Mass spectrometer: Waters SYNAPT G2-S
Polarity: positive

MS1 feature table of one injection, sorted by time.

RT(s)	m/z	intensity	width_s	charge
1084	974.283	3.5e2	13	-
1086	205.083	5.6e2	25	-
1087	1186.329	3.5e2	9	-
1090	1080.304	4.8e2	26	-
1091	150.024	6.1e2	44	-
1091	348.170	5.7e2	19	-
1091	946.786	4.2e2	9	2
1091	808.701	3.2e2	37	-
1092	154.979	5.7e2	9	-
1092	89.005	5.2e2	10	-
1092	323.152	4.4e2	9	-
1092	280.112	4.1e2	71	-
1092	299.153	4.7e2	16	-
1092	389.114	4.5e2	15	-
1092	796.700	4.0e2	8	-
1092	296.125	3.7e2	10	-
1092	85.076	3.5e2	20	-
1094	251.029	5.6e2	33	-
1094	431.170	4.5e2	42	-
1094	261.119	3.8e2	27	-
1095	323.169	5.2e2	33	-
1095	307.157	3.8e2	19	-
1095	246.108	3.7e2	6	-
1095	457.173	3.3e2	23	-
1095	874.742	3.3e2	14	-
1097	195.156	3.6e2	13	-
1097	1132.308	3.4e2	22	-
1098	813.748	5.5e2	6	-
1098	79.984	3.7e2	106	-
1098	375.191	3.6e2	16	-
1098	87.026	3.3e2	9	-
1098	123.009	3.2e2	43	-
1099	824.724	4.5e2	18	-
1099	1134.308	3.8e2	20	-
1099	1053.808	3.2e2	16	-
1099	158.036	3.2e2	41	-
1099	77.005	4.8e2	78	-
1099	202.084	4.3e2	17	-
1099	133.061	4.0e2	23	-
1099	848.264	3.3e2	13	-
1099	195.010	3.2e2	8	-
1100	117.035	6.3e2	26	-
1100	264.100	4.5e2	11	-
1100	551.610	4.2e2	53	-
1100	367.222	4.1e2	11	-
1100	636.210	3.5e2	5	-
1100	383.212	3.5e2	5	-
1100	551.604	5.5e2	18	-
1100	339.164	4.4e2	24	-
1100	868.272	4.1e2	27	-
1100	380.170	3.3e2	34	-
1100	1105.809	6.7e2	24	-
1100	919.278	6.5e2	31	-
1100	177.071	6.3e2	31	-
1100	841.247	5.2e2	11	2
1100	379.186	5.0e2	16	-
1100	1079.806	4.8e2	21	-
1100	171.145	3.7e2	13	-
1103	214.087	6.9e2	18	-
1103	137.005	6.1e2	11	-
1103	250.071	5.7e2	6	-
1103	151.020	3.2e2	18	-
1106	457.176	5.9e2	40	-
1106	265.092	3.6e2	19	-
1106	511.125	3.6e2	26	-
1106	120.011	3.3e2	5	-
1107	848.727	3.9e2	20	-
1109	876.760	4.2e2	52	-
1109	1081.306	3.8e2	18	-
1109	954.788	3.4e2	23	-
1109	1053.309	3.3e2	39	-
1110	1080.316	5.0e2	16	-
1110	132.017	7.0e2	3	-
1110	973.272	5.6e2	10	-
1110	919.779	4.3e2	5	-
1110	424.150	3.6e2	33	-
1110	1078.331	3.5e2	13	-
1110	656.210	6.5e2	6	1
1110	169.141	4.8e2	18	-
1110	948.778	4.3e2	36	-
1110	813.754	4.1e2	9	-
1110	275.036	3.8e2	30	-
1110	1159.808	3.4e2	9	-
1112	1107.307	3.9e2	21	-
1112	868.281	6.0e2	3	-
1112	283.123	4.9e2	16	-
1112	323.170	4.8e2	30	-
1112	206.132	4.4e2	20	-
1112	86.060	3.7e2	26	-
1112	368.170	4.9e2	10	-
1112	124.085	4.8e2	68	-
1112	972.279	4.5e2	42	-
1112	170.124	4.2e2	11	-
1112	382.126	3.7e2	16	-
1112	192.071	7.1e2	42	-
1112	325.131	4.5e2	86	-
1112	1187.326	3.8e2	12	-
1112	118.995	3.6e2	15	-
1112	1080.809	3.5e2	30	-
1112	135.571	3.3e2	11	-
